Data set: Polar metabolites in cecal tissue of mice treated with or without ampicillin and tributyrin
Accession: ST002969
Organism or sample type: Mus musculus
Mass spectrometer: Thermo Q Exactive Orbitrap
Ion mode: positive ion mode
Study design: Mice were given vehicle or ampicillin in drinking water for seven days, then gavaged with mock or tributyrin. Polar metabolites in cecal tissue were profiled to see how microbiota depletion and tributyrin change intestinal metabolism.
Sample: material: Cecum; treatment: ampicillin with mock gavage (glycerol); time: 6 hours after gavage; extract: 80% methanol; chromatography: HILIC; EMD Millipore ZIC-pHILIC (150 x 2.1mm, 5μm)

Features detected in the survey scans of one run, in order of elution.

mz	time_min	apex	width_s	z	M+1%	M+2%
72.963	0.42	5.5e4	8	-	-	-
72.969	0.75	4.8e4	10	-	-	-
72.971	1.05	4.6e4	18	-	-	-
72.973	1.24	5.5e4	8	-	-	-
72.974	1.34	5.4e4	12	-	-	-
72.976	1.57	5.3e4	12	-	-	-
72.977	1.77	5.4e4	17	-	-	-
792.549	1.84	8.7e4	6	-	-	-
655.315	1.87	6.4e5	6	-	-	-
794.566	1.87	2.3e5	6	-	-	-
780.552	1.87	1.7e5	9	-	-	-
491.292	1.87	1.6e5	11	1	31	-
808.584	1.87	1.5e5	9	1	60	-
469.271	1.87	8.5e4	9	-	-	-
758.568	1.87	7.1e4	7	-	-	-
675.495	1.87	5.5e4	7	-	-	-
859.487	1.87	4.4e4	7	-	-	-
387.289	1.90	2.5e5	13	1	34	-
369.351	1.90	8.3e4	9	1	34	-
862.557	1.90	5.5e5	13	1	53	-
701.511	1.90	5.4e5	16	1	40	-
785.510	1.90	4.0e5	15	1	54	-
843.514	1.90	3.9e5	13	1	53	-
769.554	1.90	3.7e5	11	-	-	-
748.581	1.90	3.3e5	11	1	40	-
858.527	1.90	3.2e5	13	1	49	-
703.526	1.90	2.8e5	15	1	58	-
864.571	1.90	2.6e5	11	1	46	26
845.530	1.90	2.5e5	11	1	48	-
740.522	1.90	2.5e5	15	1	47	-
692.522	1.90	2.5e5	15	-	-	-
725.510	1.90	2.5e5	11	1	40	-
729.541	1.90	2.4e5	13	1	73	-
841.499	1.90	1.9e5	13	1	46	-
521.266	1.90	1.5e5	13	-	-	-
753.541	1.90	1.5e5	9	-	-	-
447.287	1.90	1.5e5	15	1	35	-
490.292	1.90	1.5e5	11	-	-	-
832.582	1.90	1.5e5	9	1	44	-
793.500	1.90	1.4e5	7	-	-	-
852.640	1.90	1.4e5	9	1	64	-
754.540	1.90	1.3e5	13	-	-	-
440.267	1.90	1.3e5	7	-	-	-
727.524	1.90	1.3e5	11	1	72	-
778.538	1.90	1.3e5	7	-	-	-
717.524	1.90	1.2e5	7	-	-	-
811.562	1.90	1.1e5	7	-	-	-
445.271	1.90	1.1e5	9	-	-	-
806.569	1.90	1.1e5	7	-	-	-
775.492	1.90	1.0e5	9	-	-	-
865.500	1.90	1.0e5	13	-	-	-
695.503	1.90	9.2e4	7	-	-	-
607.509	1.90	8.9e4	9	-	-	-
728.559	1.90	8.4e4	6	-	-	-
866.536	1.90	8.4e4	9	-	-	-
799.595	1.90	8.1e4	6	-	-	-
586.527	1.90	7.7e4	6	-	-	-
539.277	1.90	7.6e4	9	-	-	-
690.506	1.90	6.9e4	7	-	-	-
584.511	1.90	6.8e4	6	-	-	-
647.502	1.90	6.8e4	7	-	-	-
809.510	1.90	4.2e4	7	-	-	-
361.273	1.93	2.7e5	15	1	27	-
363.289	1.93	1.2e5	15	1	23	-
359.258	1.93	8.4e4	16	1	29	-
389.305	1.93	7.7e4	13	1	23	-
335.257	1.93	7.6e4	20	-	-	-
416.267	1.93	4.2e4	11	-	-	-
812.541	1.93	5.9e5	15	1	47	-
625.519	1.93	4.3e5	16	1	40	-
623.503	1.93	3.8e5	16	1	39	-
783.495	1.93	3.6e5	11	1	49	-
825.506	1.93	3.5e5	13	1	50	-
512.277	1.93	3.4e5	13	-	-	-
813.577	1.93	3.2e5	15	-	-	-
810.527	1.93	3.0e5	11	1	58	-
795.516	1.93	2.9e5	13	1	62	-
789.578	1.93	2.6e5	11	-	-	-
777.505	1.93	2.5e5	11	1	51	-
834.529	1.93	2.5e5	11	1	60	-
827.521	1.93	2.3e5	11	1	61	29
672.342	1.93	2.0e5	11	-	-	-
799.547	1.93	1.4e5	7	-	-	-
530.288	1.93	1.3e5	7	-	-	-
772.547	1.93	1.3e5	7	-	-	-
823.490	1.93	1.3e5	9	1	63	-
756.554	1.93	1.2e5	9	-	-	-
761.543	1.93	1.2e5	6	-	-	-
536.277	1.93	1.1e5	9	-	-	-
607.557	1.93	1.1e5	9	-	-	-
793.551	1.93	1.1e5	9	-	-	-
589.555	1.93	1.0e5	9	-	-	-
787.561	1.93	1.0e5	9	-	-	-
724.528	1.93	1.0e5	7	-	-	-
782.531	1.93	9.5e4	7	-	-	-
488.325	1.93	8.7e4	11	-	-	-
810.598	1.93	7.9e4	9	-	-	-
851.625	1.93	7.6e4	7	-	-	-
823.596	1.93	7.2e4	7	-	-	-
311.258	1.96	9.3e4	18	1	23	-
72.044	1.96	6.4e4	18	-	-	-
747.516	1.96	5.9e5	14	-	-	-
788.542	1.96	5.3e5	13	1	40	-
649.519	1.96	4.4e5	13	-	-	-
771.515	1.96	3.9e5	11	-	-	-
773.530	1.96	3.5e5	13	-	-	-
816.574	1.96	3.0e5	11	1	48	-
460.294	1.96	2.0e5	11	-	-	-
504.320	1.96	1.7e5	11	-	-	-
817.500	1.96	1.6e5	9	-	-	-
757.535	1.96	1.2e5	7	-	-	-
682.443	1.96	1.0e5	7	-	-	-
590.522	1.96	8.0e4	7	-	-	-
119.085	1.99	9.3e4	7	-	-	-
344.225	2.02	4.9e4	11	-	-	-
832.240	2.02	4.9e5	11	-	-	-
536.165	2.02	4.6e5	9	-	-	-
833.241	2.02	4.2e5	11	1	84	47
676.551	2.02	2.9e5	9	-	-	-
702.212	2.02	2.7e5	9	-	-	-
471.238	2.02	2.3e5	9	-	-	-
703.213	2.02	2.1e5	7	-	-	-
732.613	2.02	1.9e5	7	-	-	-
776.230	2.02	1.8e5	7	-	-	-
561.524	2.02	1.5e5	15	-	-	-
610.183	2.02	1.5e5	7	-	-	-
675.353	2.02	1.4e5	7	-	-	-
277.180	2.05	4.0e5	12	1	19	-
149.023	2.05	3.8e5	14	1	11	-
259.169	2.05	2.2e5	12	1	23	-
135.080	2.05	1.7e5	5	-	-	-
279.159	2.05	9.2e4	11	-	-	-
285.076	2.05	8.2e4	11	-	-	-
300.199	2.05	7.3e4	7	-	-	-
221.117	2.05	7.3e4	12	-	-	-
367.336	2.05	4.8e4	9	-	-	-
812.655	2.05	6.3e5	9	1	69	-
650.537	2.05	6.2e5	11	-	-	-
679.569	2.05	6.0e5	12	-	-	-
591.534	2.05	6.0e5	13	1	36	-
549.487	2.05	5.9e5	16	1	41	-
656.582	2.05	5.9e5	11	1	59	-
573.488	2.05	5.9e5	14	1	42	-
593.514	2.05	5.6e5	7	-	-	-
626.538	2.05	5.0e5	7	-	-	-
654.567	2.05	4.8e5	9	1	63	-
828.650	2.05	4.6e5	11	1	55	-
684.202	2.05	4.3e5	12	1	63	51
795.626	2.05	4.1e5	7	-	-	-
844.645	2.05	4.0e5	11	1	76	-
613.482	2.05	4.0e5	11	1	61	-
741.639	2.05	3.6e5	7	-	-	-
564.296	2.05	3.5e5	5	-	-	-
641.516	2.05	3.3e5	7	-	-	-
702.566	2.05	3.0e5	11	-	-	-
597.487	2.05	3.0e5	11	-	-	-
554.176	2.05	2.9e5	7	-	-	-
605.477	2.05	2.9e5	9	-	-	-
525.178	2.05	2.7e5	11	-	-	-
528.426	2.05	2.7e5	9	-	-	-
464.196	2.05	2.5e5	9	-	-	-
664.513	2.05	2.5e5	9	-	-	-
624.520	2.05	2.3e5	7	-	-	-
731.414	2.05	1.9e5	11	-	-	-
642.412	2.05	1.8e5	7	-	-	-
399.251	2.08	4.4e5	12	1	20	-
341.305	2.08	2.9e5	11	1	27	-
429.373	2.08	2.0e5	11	-	-	-
107.085	2.08	1.6e5	5	-	-	-
371.316	2.08	1.4e5	12	-	-	-
254.211	2.08	1.3e5	9	-	-	-
383.331	2.08	1.2e5	9	1	25	-
197.081	2.08	1.0e5	12	-	-	-
263.128	2.08	9.4e4	14	-	-	-
133.064	2.08	8.6e4	7	-	-	-
436.282	2.08	5.3e4	9	-	-	-
192.151	2.08	4.9e4	9	-	-	-
424.364	2.08	4.9e4	16	-	-	-
412.251	2.08	4.8e4	9	-	-	-
147.117	2.08	4.7e4	14	-	-	-
388.252	2.08	4.7e4	11	-	-	-
127.112	2.08	4.6e4	16	-	-	-
599.287	2.08	6.4e5	9	-	-	-
660.579	2.08	6.3e5	9	1	46	-
556.530	2.08	6.1e5	7	-	-	-
586.541	2.08	6.0e5	7	-	-	-
669.332	2.08	5.9e5	7	-	-	-
643.529	2.08	5.7e5	9	-	-	-
589.482	2.08	5.4e5	9	-	-	-
447.169	2.08	5.4e5	12	-	-	-
738.617	2.08	5.1e5	11	1	61	-
645.544	2.08	4.8e5	9	-	-	-
679.482	2.08	4.7e5	7	-	-	-
708.612	2.08	4.6e5	12	-	-	-
619.528	2.08	4.6e5	11	-	-	-
690.457	2.08	4.4e5	12	1	59	-
814.669	2.08	4.3e5	7	-	-	-
686.358	2.08	4.2e5	7	-	-	-
640.515	2.08	4.2e5	7	-	-	-
518.493	2.08	3.9e5	5	-	-	-
537.378	2.08	3.7e5	9	-	-	-
644.560	2.08	3.7e5	9	-	-	-
625.540	2.08	3.7e5	7	-	-	-
652.498	2.08	3.5e5	5	-	-	-
512.415	2.08	3.2e5	16	-	-	-
631.568	2.08	3.1e5	9	-	-	-
527.300	2.08	3.1e5	9	-	-	-
618.545	2.08	2.9e5	7	-	-	-
826.633	2.08	2.8e5	7	-	-	-
684.557	2.08	2.8e5	9	-	-	-
467.373	2.08	2.7e5	7	-	-	-
469.390	2.08	2.6e5	9	-	-	-
613.537	2.08	2.5e5	7	-	-	-
493.389	2.08	2.4e5	11	-	-	-
595.529	2.08	2.4e5	7	-	-	-
697.579	2.08	2.4e5	7	-	-	-
608.473	2.08	2.4e5	7	-	-	-
565.248	2.08	2.3e5	9	-	-	-
491.373	2.08	2.3e5	7	-	-	-
547.269	2.08	2.3e5	7	-	-	-
479.141	2.08	2.3e5	11	-	-	-
496.421	2.08	1.9e5	11	-	-	-
438.378	2.08	1.4e5	5	-	-	-
209.154	2.11	5.8e5	11	1	19	-
208.169	2.11	5.2e5	11	1	12	-
310.310	2.11	4.5e5	9	1	24	-
313.273	2.11	4.1e5	14	1	23	-
352.321	2.11	4.1e5	12	1	25	-
198.185	2.11	3.3e5	11	-	-	-
173.132	2.11	2.7e5	11	1	15	-
191.143	2.11	2.7e5	11	-	-	-
209.177	2.11	2.4e5	11	-	-	-
95.085	2.11	2.0e5	14	-	-	-
81.070	2.11	1.9e5	12	-	-	-
120.088	2.11	1.8e5	7	-	-	-
366.373	2.11	1.8e5	9	-	-	-
430.389	2.11	1.6e5	12	1	30	-
163.148	2.11	1.4e5	11	-	-	-
57.069	2.11	1.4e5	14	-	-	-
181.159	2.11	1.3e5	9	-	-	-
123.117	2.11	9.9e4	11	-	-	-
198.149	2.11	9.7e4	12	-	-	-
355.368	2.11	9.6e4	7	-	-	-
256.227	2.11	9.6e4	26	-	-	-
334.310	2.11	8.9e4	10	-	-	-
427.357	2.11	8.9e4	11	1	41	-
227.164	2.11	8.8e4	12	-	-	-
193.159	2.11	8.4e4	12	-	-	-
272.222	2.11	8.1e4	9	-	-	-
269.081	2.11	8.1e4	9	-	-	-
418.352	2.11	7.4e4	10	-	-	-
98.060	2.11	7.3e4	11	-	-	-
170.154	2.11	7.2e4	9	-	-	-
328.321	2.11	7.0e4	12	-	-	-
401.341	2.11	7.0e4	9	-	-	-
380.337	2.11	6.9e4	14	-	-	-
419.316	2.11	6.7e4	11	-	-	-
383.315	2.11	6.2e4	10	-	-	-
71.085	2.11	6.0e4	11	-	-	-
385.346	2.11	5.9e4	9	-	-	-
105.070	2.11	5.9e4	14	-	-	-
428.337	2.11	5.6e4	9	-	-	-
135.117	2.11	5.4e4	14	-	-	-
413.196	2.11	5.2e4	10	-	-	-
67.054	2.11	5.1e4	12	-	-	-
69.070	2.11	5.1e4	12	-	-	-
245.175	2.11	5.1e4	7	-	-	-
143.107	2.11	4.7e4	9	-	-	-
175.148	2.11	4.5e4	12	-	-	-
420.292	2.11	4.4e4	11	-	-	-
751.511	2.11	6.3e5	9	-	-	-
628.183	2.11	5.8e5	9	-	-	-
458.347	2.11	5.6e5	12	-	-	-
504.425	2.11	5.1e5	11	-	-	-
542.207	2.11	4.6e5	12	-	-	-
532.457	2.11	3.9e5	9	-	-	-
589.398	2.11	3.3e5	7	-	-	-
556.441	2.11	3.2e5	12	-	-	-
798.531	2.11	3.1e5	10	-	-	-
728.585	2.11	3.0e5	7	-	-	-
488.357	2.11	2.9e5	11	-	-	-
532.383	2.11	1.8e5	7	-	-	-
313.143	2.14	5.7e5	14	1	21	-
354.336	2.14	4.0e5	14	1	19	-
72.978	2.14	3.5e5	7	-	-	-
91.054	2.14	3.0e5	12	-	-	-
415.341	2.14	3.0e5	10	1	28	-
334.253	2.14	2.2e5	7	-	-	-
433.352	2.14	1.6e5	10	1	19	-
316.230	2.14	1.4e5	9	-	-	-
344.262	2.14	1.4e5	9	-	-	-
326.305	2.14	1.4e5	12	-	-	-
360.269	2.14	1.3e5	7	-	-	-
368.315	2.14	1.0e5	16	-	-	-
354.246	2.14	1.0e5	9	-	-	-
205.086	2.14	9.4e4	14	-	-	-
386.208	2.14	9.3e4	12	-	-	-
388.341	2.14	8.6e4	14	-	-	-
57.070	2.14	8.1e4	12	-	-	-
323.258	2.14	7.5e4	18	-	-	-
93.070	2.14	7.2e4	12	-	-	-
149.132	2.14	6.6e4	12	-	-	-
216.159	2.14	6.4e4	16	-	-	-
370.332	2.14	6.2e4	16	-	-	-
242.175	2.14	6.1e4	7	-	-	-
352.230	2.14	5.3e4	7	-	-	-
416.373	2.14	5.0e4	12	-	-	-
111.044	2.14	4.8e4	9	-	-	-
381.298	2.14	4.4e4	7	-	-	-
309.242	2.14	4.1e4	10	-	-	-
857.587	2.14	4.9e5	12	-	-	-
821.587	2.14	3.8e5	12	-	-	-
468.404	2.14	3.2e5	9	-	-	-
565.409	2.14	2.8e5	7	-	-	-
405.321	2.17	5.2e5	12	1	23	-
375.311	2.17	4.7e5	14	-	-	-
397.201	2.17	3.8e5	14	1	34	-
295.118	2.17	2.9e5	12	1	15	-
398.241	2.17	2.4e5	7	-	-	-
414.215	2.17	1.9e5	9	-	-	-
299.149	2.17	1.9e5	14	-	-	-
437.194	2.17	1.1e5	9	-	-	-
414.321	2.17	1.0e5	14	-	-	-
64.016	2.17	9.1e4	12	-	-	-
395.277	2.17	8.9e4	12	-	-	-
302.214	2.17	8.7e4	7	-	-	-
370.295	2.17	6.4e4	12	-	-	-
304.175	2.17	6.0e4	16	-	-	-
350.326	2.17	5.2e4	10	-	-	-
298.274	2.17	4.8e4	18	-	-	-
118.065	2.17	4.5e4	10	-	-	-
824.649	2.17	6.2e5	16	1	44	-
816.640	2.17	5.6e5	14	-	-	-
772.527	2.17	5.2e5	16	-	-	-
820.583	2.17	4.6e5	18	-	-	-
468.389	2.17	3.5e5	18	-	-	-
804.589	2.17	3.1e5	7	-	-	-
828.550	2.17	3.0e5	14	-	-	-
769.504	2.17	2.3e5	9	-	-	-
357.300	2.19	6.1e5	14	1	23	-
353.268	2.19	4.4e5	14	1	27	-
362.290	2.19	3.7e5	12	-	-	-
327.253	2.19	3.3e5	16	1	19	-
345.264	2.19	2.0e5	14	1	20	-
351.253	2.19	1.9e5	16	1	29	-
296.258	2.19	1.5e5	16	-	-	-
165.076	2.19	1.1e5	12	-	-	-
405.223	2.19	9.2e4	12	-	-	-
147.065	2.19	8.9e4	12	-	-	-
324.289	2.19	7.5e4	16	-	-	-
308.295	2.19	7.1e4	19	-	-	-
129.054	2.19	6.6e4	14	-	-	-
411.251	2.19	5.8e4	10	-	-	-
367.247	2.19	5.7e4	16	-	-	-
427.303	2.19	5.4e4	7	-	-	-
372.347	2.19	5.4e4	14	-	-	-
223.064	2.19	5.0e4	18	-	-	-
431.206	2.19	4.2e4	9	-	-	-
781.590	2.20	3.9e5	19	-	-	-
369.263	2.22	2.9e5	16	1	19	-
404.300	2.22	2.3e5	16	1	24	-
376.315	2.22	1.1e5	12	-	-	-
242.186	2.22	9.5e4	16	-	-	-
297.133	2.22	6.8e4	14	-	-	-
316.284	2.22	6.2e4	16	-	-	-
799.601	2.23	4.3e5	16	-	-	-
865.649	2.23	4.0e5	14	-	-	-
329.268	2.25	1.7e5	14	1	21	-
392.338	2.25	9.1e4	16	-	-	-
300.289	2.25	5.7e4	16	-	-	-
278.248	2.25	4.9e4	18	-	-	-
752.519	2.26	4.3e5	27	-	-	-
404.219	2.28	2.3e5	18	-	-	-
299.258	2.28	1.3e5	19	-	-	-
371.279	2.28	9.4e4	21	-	-	-
347.279	2.28	8.3e4	16	-	-	-
249.206	2.28	8.1e4	16	-	-	-
288.199	2.28	4.6e4	14	-	-	-
823.602	2.29	5.3e5	16	-	-	-
841.647	2.29	4.6e5	23	-	-	-
848.613	2.29	3.1e5	12	-	-	-
191.164	2.31	2.4e5	14	-	-	-
184.073	2.31	2.4e5	45	-	-	-
316.212	2.31	2.2e5	16	1	15	-
228.171	2.31	1.0e5	12	-	-	-
115.112	2.31	4.8e4	11	-	-	-
800.614	2.32	5.8e5	18	-	-	-
738.541	2.32	4.5e5	28	-	-	-
866.660	2.32	4.5e5	19	-	-	-
659.545	2.32	2.9e5	9	-	-	-
163.075	2.34	3.4e5	16	1	10	-
280.175	2.34	2.3e5	12	-	-	-
263.149	2.34	1.8e5	12	-	-	-
269.175	2.34	9.1e4	39	-	-	-
720.551	2.35	5.8e5	23	-	-	-
802.593	2.35	5.2e5	16	-	-	-
239.128	2.37	5.5e5	14	1	14	-
113.060	2.37	4.4e5	13	-	-	-
219.123	2.37	3.2e5	11	1	13	-
236.149	2.37	2.7e5	11	-	-	-
